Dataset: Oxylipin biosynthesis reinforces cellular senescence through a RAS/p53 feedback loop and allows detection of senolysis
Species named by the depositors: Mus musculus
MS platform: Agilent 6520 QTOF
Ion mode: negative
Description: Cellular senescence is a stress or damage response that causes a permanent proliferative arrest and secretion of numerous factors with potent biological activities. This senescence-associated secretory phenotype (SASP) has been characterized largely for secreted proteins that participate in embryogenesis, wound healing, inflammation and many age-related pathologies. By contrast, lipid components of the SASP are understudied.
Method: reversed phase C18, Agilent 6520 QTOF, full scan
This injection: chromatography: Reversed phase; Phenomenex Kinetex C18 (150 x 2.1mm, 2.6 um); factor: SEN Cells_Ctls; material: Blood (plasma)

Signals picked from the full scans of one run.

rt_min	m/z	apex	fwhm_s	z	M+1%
23.70	917.557	8.3e2	25	-	-
23.72	145.051	1.9e3	62	-	-
23.72	155.104	1.7e3	31	-	-
23.72	133.052	1.5e3	38	-	-
23.72	325.241	1.3e3	9	-	-
23.72	520.323	1.3e3	15	-	-
23.72	183.065	9.2e2	38	-	-
23.72	311.245	9.0e2	12	-	-
23.73	623.467	8.6e2	14	-	-
23.75	737.524	1.6e3	32	-	-
23.75	816.554	1.1e3	26	1	56
23.75	830.538	1.1e3	7	-	-
23.77	509.404	9.2e2	9	-	-
23.77	167.139	8.3e2	27	-	-
23.78	125.095	1.8e3	95	-	-
23.78	131.072	1.3e3	10	-	-
23.78	327.227	1.3e3	6	-	-
23.78	185.081	1.2e3	10	-	-
23.78	165.090	1.1e3	10	-	-
23.78	477.383	8.4e2	7	-	-
23.78	151.108	8.2e2	24	-	-
23.78	304.235	8.0e2	24	-	-
23.80	820.577	1.6e3	21	-	-
23.80	777.553	1.4e3	17	-	-
23.80	857.573	1.4e3	10	-	-
23.80	715.603	1.3e3	24	-	-
23.80	813.509	1.1e3	11	-	-
23.80	859.561	1.0e3	4	-	-
23.80	856.547	1.0e3	18	-	-
23.80	821.555	9.7e2	6	-	-
23.80	913.557	9.7e2	23	-	-
23.80	667.414	9.2e2	12	-	-
23.80	797.529	8.3e2	17	-	-
23.80	740.525	8.1e2	40	-	-
23.82	84.011	1.4e3	22	-	-
23.82	223.156	1.2e3	11	-	-
23.82	867.602	1.0e3	12	-	-
23.82	121.065	8.0e2	25	-	-
23.82	131.034	8.0e2	42	-	-
23.83	169.086	2.2e3	59	-	-
23.83	775.548	1.5e3	24	-	-
23.83	93.033	7.6e2	15	-	-
23.85	396.280	2.1e3	21	-	-
23.85	373.205	9.4e2	12	-	-
23.85	899.554	9.3e2	6	-	-
23.85	187.061	7.7e2	7	-	-
23.87	536.499	1.1e3	20	-	-
23.87	137.094	1.1e3	19	-	-
23.87	769.542	1.0e3	21	-	-
23.87	739.544	7.7e2	6	-	-
23.88	127.072	2.2e3	60	-	-
23.88	167.104	1.3e3	21	-	-
23.88	83.014	1.3e3	43	-	-
23.88	185.078	1.1e3	10	-	-
23.88	181.118	1.1e3	14	-	-
23.90	297.264	1.9e3	6	-	-
23.90	257.166	1.8e3	11	-	-
23.90	498.916	1.4e3	18	-	-
23.90	843.561	1.4e3	8	-	-
23.90	557.470	1.3e3	15	-	-
23.90	321.177	1.2e3	26	-	-
23.90	425.309	1.2e3	6	-	-
23.90	351.251	1.1e3	13	-	-
23.90	760.542	9.4e2	5	-	-
23.90	969.606	9.3e2	11	-	-
23.90	981.614	8.0e2	8	-	-
23.92	211.133	1.6e3	7	-	-
23.92	534.486	1.5e3	42	-	-
23.92	423.332	9.3e2	12	-	-
23.92	817.547	7.9e2	14	-	-
23.93	157.051	1.4e3	26	-	-
23.93	253.212	9.0e2	11	-	-
23.95	199.169	2.4e3	39	-	-
23.95	855.528	1.0e3	14	-	-
23.95	897.544	1.0e3	9	1	77
23.95	273.139	9.7e2	6	-	-
23.95	859.547	8.8e2	10	-	-
23.97	133.052	1.2e3	12	-	-
23.97	773.533	1.1e3	16	-	-
23.97	839.492	1.1e3	19	-	-
23.97	1122.017	1.0e3	114	-	-
23.97	116.972	9.2e2	112	-	-
23.97	153.056	8.8e2	15	-	-
23.97	623.479	8.1e2	26	-	-
23.98	145.052	1.7e3	36	-	-
23.98	143.067	1.4e3	15	-	-
23.98	123.046	7.8e2	17	-	-
24.00	874.573	1.6e3	39	-	-
24.00	257.160	1.5e3	5	-	-
24.00	641.402	1.2e3	12	-	-
24.00	844.565	1.0e3	8	-	-
24.00	847.545	9.2e2	13	-	-
24.00	308.265	8.6e2	13	-	-
24.00	967.622	7.9e2	11	-	-
24.02	565.429	1.2e3	19	-	-
24.03	171.093	1.5e3	9	-	-
24.03	284.931	1.4e3	55	-	-
24.03	395.334	1.2e3	11	-	-
24.03	179.107	1.2e3	24	-	-
24.05	697.431	1.0e3	12	-	-
